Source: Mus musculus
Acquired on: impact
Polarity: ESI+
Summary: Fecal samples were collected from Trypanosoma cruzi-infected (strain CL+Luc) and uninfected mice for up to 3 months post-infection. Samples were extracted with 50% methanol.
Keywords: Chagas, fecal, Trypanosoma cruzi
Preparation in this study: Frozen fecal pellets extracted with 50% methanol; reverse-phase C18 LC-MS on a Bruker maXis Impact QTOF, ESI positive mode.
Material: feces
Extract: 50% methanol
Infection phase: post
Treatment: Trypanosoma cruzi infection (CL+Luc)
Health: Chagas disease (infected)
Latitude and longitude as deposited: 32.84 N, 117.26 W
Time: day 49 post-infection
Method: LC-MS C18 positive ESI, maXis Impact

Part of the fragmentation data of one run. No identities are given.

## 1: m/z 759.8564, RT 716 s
s [over 25%] | 759.856
m [5 to 25%] | 460.303
w [up to 5%] | 117.096, 402.261, 409.270, 431.282, 438.290, 447.295, 467.311, 489.325, 496.331, 518.344, 525.355, 547.367, 621.420, 679.461, 723.486, 737.500

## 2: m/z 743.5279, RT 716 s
s [over 25%] | 117.096, 380.250, 409.270, 438.291, 447.296, 467.311, 496.332, 505.335, 525.353, 621.419, 679.463, 725.500, 725.834, 726.166, 737.502, 740.175, 740.509, 740.845

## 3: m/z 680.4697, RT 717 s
s [over 25%] | 417.264, 468.301, 490.316, 533.351, 677.407, 677.460, 677.701, 677.955, 678.199, 678.451, 680.466
m [5 to 25%] | 117.097, 377.219, 439.284, 461.286, 483.310, 519.330, 598.401

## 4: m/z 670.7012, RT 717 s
s [over 25%] | 670.702
m [5 to 25%] | 388.249, 475.303, 511.339, 577.380, 667.197, 667.448, 667.702
w [up to 5%] | 226.955, 417.268, 453.291, 504.327, 526.338, 540.354, 548.359, 656.445, 666.956, 667.953

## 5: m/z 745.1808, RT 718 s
s [over 25%] | 745.182
m [5 to 25%] | 409.271, 438.291, 447.295, 467.311, 496.332, 525.354, 679.460, 737.503
w [up to 5%] | 117.096, 380.248, 467.815, 505.337, 554.375, 563.377, 621.417, 725.502, 725.836

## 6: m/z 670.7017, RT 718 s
s [over 25%] | 670.703
m [5 to 25%] | 667.193, 667.446
w [up to 5%] | 99.086, 133.092, 175.137, 391.233, 405.248, 410.266, 432.275, 446.291, 468.302, 482.320, 511.338, 533.347, 656.440, 667.698, 667.951

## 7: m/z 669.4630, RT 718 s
s [over 25%] | 226.956, 665.959, 666.208, 666.456, 666.710, 666.951, 667.201, 667.449
m [5 to 25%] | 117.095, 158.971, 439.275, 475.308, 482.312, 497.318, 504.326, 655.940, 666.773, 667.703

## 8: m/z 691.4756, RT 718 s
s [over 25%] | 117.096, 380.249, 409.264, 431.281, 438.291, 447.293, 467.310, 491.310, 496.328, 525.357, 554.377, 554.877, 583.393, 670.708, 670.951, 671.199, 689.460, 691.471

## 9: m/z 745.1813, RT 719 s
s [over 25%] | 745.181
m [5 to 25%] | 380.249, 409.270, 438.291, 447.295, 467.311, 496.332, 505.336, 525.353, 679.461, 737.502
w [up to 5%] | 389.254, 438.791, 496.834, 525.854, 554.374, 563.380, 621.419

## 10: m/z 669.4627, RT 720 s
s [over 25%] | 226.955, 665.958, 666.207, 666.462, 666.707, 666.951, 667.198, 667.452
m [5 to 25%] | 117.096, 158.970, 410.255, 446.286, 447.288, 475.305, 511.338, 548.857, 563.371, 667.704

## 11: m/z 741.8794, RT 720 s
s [over 25%] | 117.096, 380.249, 389.254, 409.269, 438.292, 438.794, 447.295, 467.312, 467.815, 496.333, 505.335, 525.354, 554.375, 563.377, 583.396, 621.419, 679.461, 737.503

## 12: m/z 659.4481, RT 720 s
s [over 25%] | 656.191, 656.442, 659.446
m [5 to 25%] | 117.097, 216.925, 388.241, 468.303, 511.335, 562.372, 645.187, 655.939, 656.692, 656.944
w [up to 5%] | 389.252, 417.270, 475.305, 526.350, 644.933

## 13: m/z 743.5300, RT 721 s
s [over 25%] | 117.096, 175.138, 380.250, 389.256, 409.271, 438.291, 447.296, 467.311, 467.814, 496.333, 505.337, 525.354, 554.376, 563.380, 621.421, 679.461, 737.505, 740.503

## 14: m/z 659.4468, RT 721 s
s [over 25%] | 659.447
m [5 to 25%] | 475.315, 482.326, 540.366, 655.942, 656.192, 656.445, 656.692
w [up to 5%] | 117.096, 388.250, 410.261, 424.277, 446.288, 453.295, 504.325, 525.351, 562.371, 591.402

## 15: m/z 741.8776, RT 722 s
s [over 25%] | 117.097, 380.249, 389.254, 409.269, 438.291, 438.793, 447.295, 467.311, 467.815, 496.332, 496.834, 505.337, 525.354, 554.375, 563.377, 621.420, 679.461, 737.505

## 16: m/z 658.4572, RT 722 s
s [over 25%] | 446.287, 482.319, 655.941, 656.194, 656.444, 656.690
m [5 to 25%] | 117.097, 410.265, 424.280, 447.295, 453.297, 468.301, 496.330, 511.346, 569.386, 627.421, 655.441, 656.949

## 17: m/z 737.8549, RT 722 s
s [over 25%] | 117.096, 175.138, 186.129, 233.179, 380.250, 389.255, 409.269, 438.291, 447.296, 467.312, 496.336, 505.336, 525.356, 554.376, 563.379, 583.397, 621.419, 679.461

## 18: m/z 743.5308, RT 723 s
s [over 25%] | 117.097, 175.138, 380.250, 389.255, 409.271, 438.291, 447.297, 467.313, 467.814, 496.334, 496.834, 505.338, 525.354, 554.376, 563.379, 621.421, 679.463, 737.504

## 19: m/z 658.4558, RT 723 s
s [over 25%] | 226.958, 424.276, 438.291, 453.301, 533.352, 655.951, 656.192, 656.433, 656.695
m [5 to 25%] | 117.097, 216.928, 405.253, 475.314, 504.332, 511.347, 554.376, 562.871, 656.943

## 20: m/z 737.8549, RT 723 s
s [over 25%] | 117.097, 175.139, 186.129, 233.180, 380.251, 389.255, 409.270, 438.291, 447.296, 467.311, 496.334, 496.838, 505.339, 525.357, 554.374, 563.379, 621.420, 679.463

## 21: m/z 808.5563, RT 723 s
s [over 25%] | 808.557
m [5 to 25%] | 117.097, 475.312, 504.333, 759.523, 759.858
w [up to 5%] | 99.087, 157.128, 175.137, 388.248, 405.248, 417.267, 446.289, 447.295, 533.352, 563.377, 744.855, 760.196

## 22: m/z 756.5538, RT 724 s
s [over 25%] | 117.096, 175.139, 402.262, 409.269, 431.284, 433.283, 438.292, 460.305, 460.806, 467.313, 489.326, 496.333, 518.349, 547.368, 554.374, 621.422, 723.490, 737.501

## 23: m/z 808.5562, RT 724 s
s [over 25%] | 808.557
m [5 to 25%] | 117.096, 759.520, 759.858
w [up to 5%] | 99.086, 157.128, 175.137, 446.287, 447.296, 467.311, 475.308, 496.334, 504.329, 533.352, 621.421, 744.849, 753.500, 760.191

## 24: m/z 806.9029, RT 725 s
s [over 25%] | 117.097, 157.129, 175.137, 233.179, 409.270, 417.275, 438.292, 447.294, 504.325, 533.350, 562.371, 591.392, 679.460, 744.849, 745.180, 759.528, 759.857, 760.187

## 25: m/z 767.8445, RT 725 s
s [over 25%] | 744.847, 745.183, 745.516, 745.851
m [5 to 25%] | 746.187, 764.190, 764.520, 764.858
w [up to 5%] | 746.516, 763.858, 765.187

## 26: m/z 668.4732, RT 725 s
s [over 25%] | 117.096, 226.955, 447.289, 489.323, 496.329, 621.410, 665.959, 666.208, 666.460, 666.711, 666.957
m [5 to 25%] | 409.271, 431.286, 438.290, 467.315, 482.321, 554.370, 583.393

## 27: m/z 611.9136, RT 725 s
s [over 25%] | 611.914
m [5 to 25%] | 409.267, 554.367
w [up to 5%] | 87.050, 90.983, 158.968, 200.960, 216.926, 226.957, 351.226, 417.259, 419.262, 447.295, 475.312, 489.330, 505.334, 562.376, 609.162

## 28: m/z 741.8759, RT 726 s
s [over 25%] | 117.096, 380.250, 389.254, 409.269, 438.291, 438.792, 447.295, 467.312, 467.814, 496.333, 496.833, 505.337, 525.354, 554.373, 563.376, 621.418, 679.461, 737.504

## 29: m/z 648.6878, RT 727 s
s [over 25%] | 648.690
m [5 to 25%] | 409.271, 482.316, 496.333, 645.179, 645.430, 645.688, 646.427
w [up to 5%] | 157.106, 424.279, 439.285, 446.286, 453.303, 460.299, 475.316, 482.822, 489.322, 504.328

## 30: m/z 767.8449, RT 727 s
s [over 25%] | 744.846, 745.181, 745.515, 745.850
m [5 to 25%] | 746.185, 746.523, 764.185, 764.522, 764.854, 765.186

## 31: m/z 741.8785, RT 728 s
s [over 25%] | 117.097, 175.138, 380.249, 389.254, 409.271, 438.291, 438.792, 447.294, 467.312, 496.333, 496.833, 505.337, 525.354, 554.374, 563.377, 621.419, 679.459, 737.503

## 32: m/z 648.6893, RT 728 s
s [over 25%] | 648.688
m [5 to 25%] | 409.269, 645.190
w [up to 5%] | 175.139, 395.258, 433.283, 438.296, 447.296, 453.295, 467.316, 482.318, 504.328, 511.335, 518.345, 519.339, 540.361, 645.438, 646.422

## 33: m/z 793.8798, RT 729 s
s [over 25%] | 793.881
m [5 to 25%] | 117.096, 424.275, 453.297, 467.312, 482.312, 744.847, 745.181, 745.517
w [up to 5%] | 175.137, 409.271, 419.264, 447.296, 511.340, 540.360, 569.378, 621.419, 737.505

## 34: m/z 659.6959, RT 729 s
s [over 25%] | 659.696
m [5 to 25%] | 117.095, 467.312
w [up to 5%] | 99.086, 115.081, 175.139, 410.260, 438.289, 446.291, 447.299, 489.320, 496.331, 518.343, 525.344, 541.343, 562.374, 584.385, 621.423

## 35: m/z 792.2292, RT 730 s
s [over 25%] | 117.096, 175.137, 233.179, 409.271, 419.265, 424.275, 438.293, 453.298, 467.314, 482.316, 511.336, 525.354, 569.379, 621.418, 679.458, 744.848, 745.179, 745.516

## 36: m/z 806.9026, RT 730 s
s [over 25%] | 115.081, 117.096, 157.127, 233.179, 388.247, 417.265, 438.293, 446.291, 467.313, 475.313, 496.331, 504.334, 505.336, 533.354, 621.419, 679.463, 737.499, 795.550

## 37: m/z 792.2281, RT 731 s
s [over 25%] | 117.097, 175.137, 233.179, 380.252, 395.253, 409.269, 424.277, 438.292, 453.296, 482.315, 511.339, 540.356, 621.418, 737.508, 744.847, 745.180, 745.515, 745.840

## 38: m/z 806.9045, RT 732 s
s [over 25%] | 87.051, 117.096, 157.129, 175.137, 186.130, 233.180, 388.244, 438.293, 446.286, 467.311, 475.308, 504.329, 505.338, 533.349, 621.416, 679.463, 737.505, 795.540

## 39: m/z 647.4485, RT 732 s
s [over 25%] | 117.096, 331.211, 373.241, 395.252, 402.267, 424.276, 431.285, 447.292, 453.295, 467.320, 496.330, 504.327, 518.337, 576.382, 633.919, 644.936, 645.192, 645.689
